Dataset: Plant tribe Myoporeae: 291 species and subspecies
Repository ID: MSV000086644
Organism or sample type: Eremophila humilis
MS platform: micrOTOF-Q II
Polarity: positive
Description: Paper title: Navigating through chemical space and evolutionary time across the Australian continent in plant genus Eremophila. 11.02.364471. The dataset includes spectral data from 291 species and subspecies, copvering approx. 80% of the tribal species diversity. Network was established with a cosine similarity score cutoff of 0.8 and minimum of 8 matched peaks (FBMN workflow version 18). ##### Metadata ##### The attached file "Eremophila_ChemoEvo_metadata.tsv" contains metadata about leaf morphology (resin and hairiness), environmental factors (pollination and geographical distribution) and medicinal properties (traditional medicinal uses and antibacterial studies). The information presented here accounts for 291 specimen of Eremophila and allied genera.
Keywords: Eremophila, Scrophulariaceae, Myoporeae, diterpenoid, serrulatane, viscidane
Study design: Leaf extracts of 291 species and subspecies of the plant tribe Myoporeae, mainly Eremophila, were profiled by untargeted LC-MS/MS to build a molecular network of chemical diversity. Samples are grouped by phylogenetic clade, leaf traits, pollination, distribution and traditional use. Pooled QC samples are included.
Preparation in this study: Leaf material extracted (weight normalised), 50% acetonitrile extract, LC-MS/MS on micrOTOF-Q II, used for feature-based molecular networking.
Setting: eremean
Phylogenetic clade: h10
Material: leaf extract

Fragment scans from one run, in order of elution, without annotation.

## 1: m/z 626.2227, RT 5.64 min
258.123: 100, 259.126: 15, 112.087: 10, 207.063: 9, 147.045: 4

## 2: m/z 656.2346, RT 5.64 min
288.134: 100, 112.089: 13, 207.068: 12, 289.139: 11, 177.051: 8, 480.189: 6

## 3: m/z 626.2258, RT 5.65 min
258.124: 100, 259.127: 13, 112.086: 11, 207.067: 7, 147.043: 4

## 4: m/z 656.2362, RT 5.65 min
288.135: 100, 289.142: 15, 207.065: 12, 112.086: 11, 177.058: 7

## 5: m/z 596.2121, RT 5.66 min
258.124: 100, 259.126: 13, 112.089: 10, 177.054: 7, 147.047: 5

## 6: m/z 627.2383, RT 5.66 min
258.124: 100, 627.234: 22, 259.125: 17, 112.088: 10, 207.067: 6, 147.042: 5

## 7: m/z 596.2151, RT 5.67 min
258.123: 100, 259.125: 16, 112.086: 11, 177.053: 6

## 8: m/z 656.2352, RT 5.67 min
288.135: 100, 656.242: 87, 289.139: 19, 112.088: 12, 207.063: 9, 177.055: 8, 480.211: 4

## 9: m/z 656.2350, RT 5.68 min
656.244: 100, 288.134: 94, 289.135: 15, 112.087: 12, 177.055: 9, 207.067: 7, 480.192: 4

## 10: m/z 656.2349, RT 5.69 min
288.134: 100, 656.244: 100, 289.138: 15, 112.088: 11, 207.065: 8, 177.055: 7, 480.196: 5

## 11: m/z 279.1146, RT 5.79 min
97.028: 100, 146.072: 97, 169.101: 52, 119.085: 48, 197.096: 47, 105.070: 44, 118.076: 43, 145.067: 36, 91.054: 32, 117.070: 32, 215.105: 28, 147.080: 24, 164.084: 24, 121.065: 23, 187.111: 22, 135.082: 21, 131.084: 21, 79.053: 20

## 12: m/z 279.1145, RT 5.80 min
97.029: 100, 146.074: 82, 169.101: 48, 164.083: 37, 105.070: 37, 197.098: 33, 119.086: 31, 145.066: 29, 117.070: 26, 163.078: 25, 147.081: 25, 215.107: 24, 135.079: 24, 107.086: 24, 156.091: 23, 121.063: 21, 225.093: 20, 118.079: 18

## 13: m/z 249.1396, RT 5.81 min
105.070: 100, 134.073: 95, 79.054: 81, 123.080: 64, 83.049: 58, 91.054: 56, 107.051: 53, 93.069: 47, 95.085: 42, 119.085: 36, 135.076: 32, 145.099: 30, 81.071: 29, 133.066: 29, 97.064: 26, 107.084: 26, 143.087: 22, 131.084: 22

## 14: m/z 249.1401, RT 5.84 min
79.053: 100, 134.073: 96, 105.070: 74, 123.080: 72, 107.051: 68, 83.049: 67, 91.054: 65, 95.085: 51, 81.070: 40, 145.100: 40, 93.070: 38, 143.086: 34, 97.064: 33, 119.087: 32, 107.085: 29, 67.054: 29, 131.086: 27, 133.103: 27

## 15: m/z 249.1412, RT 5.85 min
105.069: 100, 79.055: 87, 134.072: 85, 107.050: 63, 123.080: 58, 91.053: 58, 95.086: 54, 83.050: 52, 133.065: 49, 107.087: 44, 81.070: 42, 145.100: 39, 93.071: 32, 119.086: 29, 135.080: 27, 173.097: 27, 131.083: 26, 133.100: 25

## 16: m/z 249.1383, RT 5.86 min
134.074: 100, 107.049: 87, 105.071: 86, 79.053: 72, 123.084: 70, 83.048: 53, 91.055: 52, 93.070: 47, 145.104: 38, 107.087: 37, 81.070: 37, 131.086: 33, 95.088: 33, 133.100: 32, 97.068: 30, 135.080: 30, 133.064: 29, 119.085: 27

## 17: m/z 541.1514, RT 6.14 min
207.065: 100, 175.040: 16, 351.110: 15, 208.066: 15, 173.037: 8, 209.075: 6, 155.030: 5, 328.202: 5

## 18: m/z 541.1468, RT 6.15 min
207.066: 100, 208.069: 18, 175.038: 14, 173.046: 13, 351.103: 13, 369.135: 8, 148.054: 7, 201.103: 6, 137.058: 6, 87.050: 5, 177.048: 5, 364.170: 5

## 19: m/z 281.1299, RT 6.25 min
165.093: 100, 99.044: 87, 119.087: 61, 143.086: 49, 71.049: 46, 147.079: 35, 105.068: 30, 131.085: 29, 171.116: 29, 91.054: 27, 189.093: 26, 145.101: 25, 93.070: 23, 129.069: 22, 171.085: 18, 217.120: 17, 175.074: 15, 133.102: 15

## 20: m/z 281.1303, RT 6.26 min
99.044: 100, 165.090: 97, 119.085: 69, 143.088: 48, 147.081: 40, 105.070: 35, 71.049: 33, 171.118: 30, 93.071: 29, 189.090: 23, 199.113: 23, 131.086: 21, 145.100: 20, 217.127: 19, 171.085: 18, 156.092: 16, 129.072: 16, 79.054: 13

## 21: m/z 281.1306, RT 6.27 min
99.044: 100, 165.091: 91, 143.087: 61, 119.085: 58, 71.050: 35, 81.070: 34, 105.069: 33, 147.082: 33, 171.117: 31, 131.086: 23, 217.120: 22, 91.055: 21, 145.099: 19, 171.081: 19, 157.100: 18, 189.095: 17, 199.110: 17, 133.099: 17

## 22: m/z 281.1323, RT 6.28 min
99.045: 100, 165.092: 90, 119.086: 81, 143.086: 54, 147.080: 41, 105.070: 36, 93.070: 33, 171.119: 33, 71.048: 32, 189.092: 30, 91.054: 27, 217.122: 26, 145.103: 22, 129.067: 21, 171.083: 20, 131.084: 16, 199.113: 16, 133.102: 16

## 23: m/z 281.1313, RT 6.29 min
99.043: 100, 119.086: 89, 143.086: 61, 165.091: 61, 105.070: 47, 147.085: 45, 71.049: 41, 189.089: 36, 145.099: 35, 171.116: 30, 91.053: 25, 93.070: 24, 217.121: 23, 131.086: 21, 129.071: 17, 95.085: 16, 79.056: 15, 81.072: 15

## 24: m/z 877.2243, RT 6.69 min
207.065: 100, 347.075: 36, 715.192: 31, 369.121: 22, 208.066: 13, 716.190: 10, 716.224: 9, 348.075: 8, 175.042: 5

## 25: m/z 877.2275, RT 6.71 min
207.066: 100, 715.189: 35, 347.077: 26, 369.114: 18, 716.210: 13, 208.068: 13, 715.400: 5, 348.076: 4

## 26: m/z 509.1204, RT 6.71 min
347.077: 100, 348.082: 25, 85.029: 14, 127.043: 6, 177.061: 6, 91.045: 4

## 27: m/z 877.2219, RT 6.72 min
207.066: 100, 347.079: 33, 715.189: 29, 716.182: 18, 208.070: 15, 369.122: 11, 348.076: 9, 717.181: 5

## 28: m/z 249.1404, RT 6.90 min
134.073: 100, 79.055: 66, 91.054: 62, 107.050: 61, 81.069: 61, 105.071: 56, 83.048: 52, 123.082: 42, 107.086: 32, 93.070: 30, 133.065: 29, 145.102: 29, 143.086: 23, 119.087: 22, 69.071: 20, 135.080: 19, 95.086: 18, 97.064: 18

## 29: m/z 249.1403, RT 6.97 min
105.069: 100, 79.055: 97, 81.070: 90, 91.055: 77, 134.074: 73, 107.049: 72, 83.049: 64, 119.086: 64, 93.069: 54, 123.081: 50, 143.084: 48, 107.084: 40, 95.086: 40, 131.086: 36, 133.100: 31, 145.102: 30, 67.054: 30, 135.080: 26

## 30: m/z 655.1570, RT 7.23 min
287.056: 100, 207.064: 27, 288.071: 10, 347.068: 6

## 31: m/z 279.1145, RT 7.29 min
99.044: 100, 105.069: 62, 93.070: 55, 91.052: 41, 71.048: 38, 107.084: 32, 95.049: 27, 187.112: 27, 145.101: 27, 135.078: 26, 131.082: 25, 159.116: 25, 79.053: 23, 119.085: 23, 159.077: 21, 121.065: 21, 105.034: 19, 81.070: 19

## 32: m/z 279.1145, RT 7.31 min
99.044: 100, 105.069: 73, 71.048: 53, 91.054: 44, 93.069: 43, 107.084: 43, 131.084: 41, 119.088: 37, 95.049: 36, 79.054: 34, 95.086: 29, 135.081: 27, 121.065: 27, 159.120: 26, 67.054: 22, 187.111: 22, 163.075: 21, 149.063: 21

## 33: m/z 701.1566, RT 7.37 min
207.065: 100, 333.059: 54, 369.120: 29, 208.064: 13, 334.068: 10, 351.097: 5

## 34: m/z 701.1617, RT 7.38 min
207.065: 100, 333.060: 58, 208.069: 16, 334.069: 10, 369.122: 9, 355.136: 7, 370.107: 6, 133.061: 5

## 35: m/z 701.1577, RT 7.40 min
207.065: 100, 333.056: 75, 208.065: 17, 369.109: 16, 334.063: 15, 175.036: 9, 701.158: 8, 335.056: 7, 351.105: 6, 370.124: 6, 336.141: 5, 339.131: 5

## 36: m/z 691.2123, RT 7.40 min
347.077: 100, 183.100: 41, 81.069: 33, 165.092: 24, 348.074: 24, 345.157: 19, 75.045: 14, 327.150: 13, 137.098: 10, 346.147: 7, 165.147: 6, 145.048: 6, 345.233: 5, 82.071: 5, 163.134: 5, 309.130: 5, 207.077: 5, 184.099: 4

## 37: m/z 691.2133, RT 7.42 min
347.075: 100, 183.103: 40, 165.090: 36, 81.070: 27, 345.151: 26, 348.078: 23, 327.141: 18, 75.045: 15, 137.093: 10, 346.169: 9, 310.141: 6, 166.099: 6, 146.059: 6, 668.405: 6, 165.159: 6, 328.145: 5, 107.050: 5

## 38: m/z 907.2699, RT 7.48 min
207.066: 100, 369.115: 19, 208.067: 15, 593.643: 5, 603.226: 4

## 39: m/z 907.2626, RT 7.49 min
207.064: 100, 369.115: 39, 208.069: 14, 370.118: 11, 351.115: 5

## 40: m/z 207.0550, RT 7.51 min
91.054: 100, 119.049: 72, 65.037: 19, 147.048: 18, 132.023: 16, 149.028: 15, 79.054: 13, 179.065: 12, 121.027: 12, 117.033: 9, 135.045: 8, 91.082: 7, 92.059: 7, 148.046: 7, 164.050: 7, 135.072: 6, 89.041: 6, 118.044: 6

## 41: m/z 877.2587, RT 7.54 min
207.067: 100, 208.068: 20, 369.111: 17, 177.052: 15, 370.118: 11, 339.112: 6, 521.155: 4

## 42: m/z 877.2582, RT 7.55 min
207.065: 100, 369.117: 24, 208.067: 21, 177.056: 8, 370.132: 6, 279.163: 5, 267.083: 5, 339.117: 5, 461.178: 5, 208.136: 4

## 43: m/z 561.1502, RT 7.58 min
207.065: 100, 208.064: 16, 175.046: 10, 163.044: 6, 105.074: 4, 279.124: 4

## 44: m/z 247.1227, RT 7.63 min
107.086: 100, 91.054: 44, 67.055: 38, 105.070: 36, 79.055: 26, 83.049: 24, 81.070: 22, 149.096: 22, 111.044: 19, 143.090: 18, 131.085: 14, 109.101: 13, 95.047: 12, 97.031: 10, 93.031: 10, 117.070: 10, 147.089: 10, 108.087: 9

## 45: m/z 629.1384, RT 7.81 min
121.028: 100, 347.076: 57, 265.068: 22, 283.080: 19, 348.083: 16, 139.037: 13, 122.031: 7, 347.179: 6, 387.199: 5

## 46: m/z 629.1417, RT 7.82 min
121.028: 100, 347.073: 82, 139.039: 26, 265.070: 24, 348.072: 23, 283.080: 15, 348.126: 8, 122.036: 8, 97.029: 6, 207.061: 6, 349.083: 4

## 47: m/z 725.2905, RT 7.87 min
207.065: 100, 167.033: 78, 321.095: 63, 339.108: 25, 97.028: 20, 207.135: 20, 208.069: 14, 322.101: 13, 275.095: 12, 303.084: 7, 341.136: 6, 340.135: 5, 391.832: 5, 175.040: 5, 155.077: 4, 137.061: 4, 177.065: 4

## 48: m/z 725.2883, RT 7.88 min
207.066: 100, 321.093: 85, 167.035: 58, 339.107: 38, 207.137: 21, 97.028: 17, 322.098: 13, 275.090: 13, 155.073: 10, 303.083: 9, 340.104: 7, 208.069: 7, 303.132: 6, 304.096: 6, 323.129: 5, 209.060: 4

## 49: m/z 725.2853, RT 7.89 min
321.097: 100, 167.033: 94, 207.066: 92, 339.103: 60, 207.135: 31, 275.092: 25, 97.027: 21, 303.082: 15, 322.097: 13, 208.074: 12, 155.070: 10, 340.107: 9, 225.148: 8, 208.143: 7, 545.214: 7, 168.036: 7, 369.106: 6, 501.148: 5

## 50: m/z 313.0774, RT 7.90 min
95.049: 100, 67.055: 27, 97.027: 17, 93.069: 17, 159.020: 15, 137.026: 8, 96.053: 7, 185.099: 7, 141.009: 6, 129.012: 6, 187.112: 6, 69.032: 6, 145.091: 6, 155.075: 6, 91.060: 5, 117.074: 5, 161.013: 5

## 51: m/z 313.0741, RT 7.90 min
95.048: 100, 67.053: 30, 159.018: 25, 155.071: 19, 69.069: 18, 93.068: 15, 97.028: 12, 129.011: 12, 159.121: 11, 233.111: 9, 97.064: 9, 119.089: 9, 113.013: 8, 161.061: 8, 154.071: 7, 91.053: 6, 159.086: 6, 79.053: 6

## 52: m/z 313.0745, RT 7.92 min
95.049: 100, 67.055: 25, 97.031: 13, 69.069: 13, 159.021: 12, 155.067: 11, 93.068: 10, 96.052: 8, 157.090: 8, 111.044: 8, 145.105: 8, 91.058: 7, 79.054: 7, 171.117: 6, 97.064: 6, 113.017: 6, 215.110: 6, 113.064: 6

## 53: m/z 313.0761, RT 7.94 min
95.049: 100, 67.054: 25, 93.068: 22, 97.031: 21, 69.069: 20, 159.022: 15, 137.061: 15, 165.062: 8, 155.069: 8, 213.084: 8, 105.069: 8, 79.056: 8, 96.050: 7, 141.008: 7, 185.096: 6, 97.064: 6, 99.045: 6, 169.099: 6

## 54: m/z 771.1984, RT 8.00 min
207.064: 100, 427.101: 84, 771.199: 38, 753.201: 29, 735.182: 24, 428.105: 18, 445.116: 18, 717.167: 18, 409.096: 17, 754.224: 14, 681.178: 12, 429.111: 10, 736.191: 10, 511.121: 10, 699.181: 9, 687.163: 8, 579.570: 8, 208.073: 8

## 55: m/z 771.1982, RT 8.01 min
207.065: 100, 427.102: 67, 771.206: 44, 753.208: 26, 445.115: 21, 428.101: 21, 409.091: 16, 735.184: 15, 717.201: 14, 754.208: 8, 736.195: 8, 755.222: 8, 681.163: 7, 737.193: 7, 511.135: 7, 175.036: 7, 529.115: 7, 633.172: 6

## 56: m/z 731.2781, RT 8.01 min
207.064: 100, 369.115: 15, 208.070: 13, 225.076: 10

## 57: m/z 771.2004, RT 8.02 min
207.065: 100, 427.102: 59, 753.196: 25, 735.188: 24, 445.112: 16, 409.091: 14, 428.105: 13, 208.068: 12, 511.125: 10, 717.184: 10, 681.185: 9, 754.220: 9, 718.182: 8, 379.079: 8, 410.092: 7, 355.080: 7, 429.115: 6, 633.184: 6

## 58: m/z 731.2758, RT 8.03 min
207.066: 100, 369.116: 19, 208.071: 11, 225.076: 8

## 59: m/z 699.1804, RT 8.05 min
331.080: 100, 207.067: 23, 332.084: 22, 699.186: 8, 369.120: 6, 333.092: 5

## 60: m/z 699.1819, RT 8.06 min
331.080: 100, 207.065: 35, 332.085: 20

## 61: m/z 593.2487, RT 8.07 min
207.066: 100, 208.068: 12, 369.123: 10, 175.039: 6, 351.102: 4

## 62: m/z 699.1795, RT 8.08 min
331.080: 100, 207.066: 21, 332.084: 15, 369.112: 4

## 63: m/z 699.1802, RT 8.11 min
331.079: 100, 177.054: 40, 207.066: 28, 332.085: 24, 208.070: 10, 699.190: 5, 178.050: 4

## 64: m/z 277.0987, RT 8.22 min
105.070: 100, 99.044: 64, 71.050: 36, 133.065: 28, 157.101: 26, 91.055: 25, 121.065: 23, 119.086: 16, 203.103: 16, 83.049: 16, 93.069: 15, 147.077: 14, 177.055: 14, 129.070: 13, 131.083: 13, 203.074: 13, 106.075: 13, 178.060: 12

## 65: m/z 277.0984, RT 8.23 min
105.069: 100, 99.045: 67, 71.049: 48, 157.099: 23, 147.080: 20, 133.067: 19, 142.078: 18, 93.071: 17, 91.056: 17, 143.082: 16, 203.100: 16, 129.069: 16, 149.062: 15, 119.087: 15, 103.053: 15, 175.075: 14, 185.095: 14, 83.049: 12

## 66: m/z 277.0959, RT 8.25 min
105.070: 100, 99.045: 93, 71.049: 56, 93.069: 34, 149.061: 32, 91.055: 32, 133.065: 29, 185.096: 28, 147.080: 28, 157.101: 25, 175.074: 23, 119.082: 21, 97.030: 21, 129.071: 21, 79.055: 19, 142.077: 17, 143.082: 17, 106.074: 17

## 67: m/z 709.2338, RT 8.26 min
207.064: 100, 137.059: 15, 323.133: 12, 369.111: 12, 208.069: 11, 311.125: 11, 341.135: 7, 351.099: 6, 175.040: 6, 175.078: 6

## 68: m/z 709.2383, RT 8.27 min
207.066: 100, 311.124: 18, 137.058: 14, 208.068: 13, 369.118: 11, 323.138: 10, 351.108: 10, 175.077: 6, 312.133: 5, 161.061: 5, 175.047: 5, 341.145: 4

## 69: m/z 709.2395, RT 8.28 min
207.065: 100, 311.127: 13, 208.068: 11, 369.125: 11, 137.057: 11, 323.124: 8, 351.107: 6, 341.136: 6, 175.077: 4

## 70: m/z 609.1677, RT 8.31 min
315.085: 100, 316.095: 12, 207.063: 12, 208.109: 5, 478.178: 5

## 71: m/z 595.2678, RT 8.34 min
207.066: 100, 369.114: 14, 208.070: 13, 175.040: 4, 351.115: 4

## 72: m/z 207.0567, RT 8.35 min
91.054: 100, 119.050: 45, 147.046: 25, 132.024: 20, 65.039: 15, 149.023: 15, 92.056: 13, 76.029: 11, 136.049: 10, 109.069: 10, 135.043: 10, 90.045: 9, 118.038: 9, 179.071: 9, 107.087: 8, 107.046: 7, 89.037: 7, 121.026: 7

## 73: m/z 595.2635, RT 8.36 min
207.065: 100, 369.116: 14, 208.067: 12, 351.108: 5

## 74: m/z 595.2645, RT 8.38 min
207.065: 100, 369.115: 13, 208.069: 13, 370.128: 4
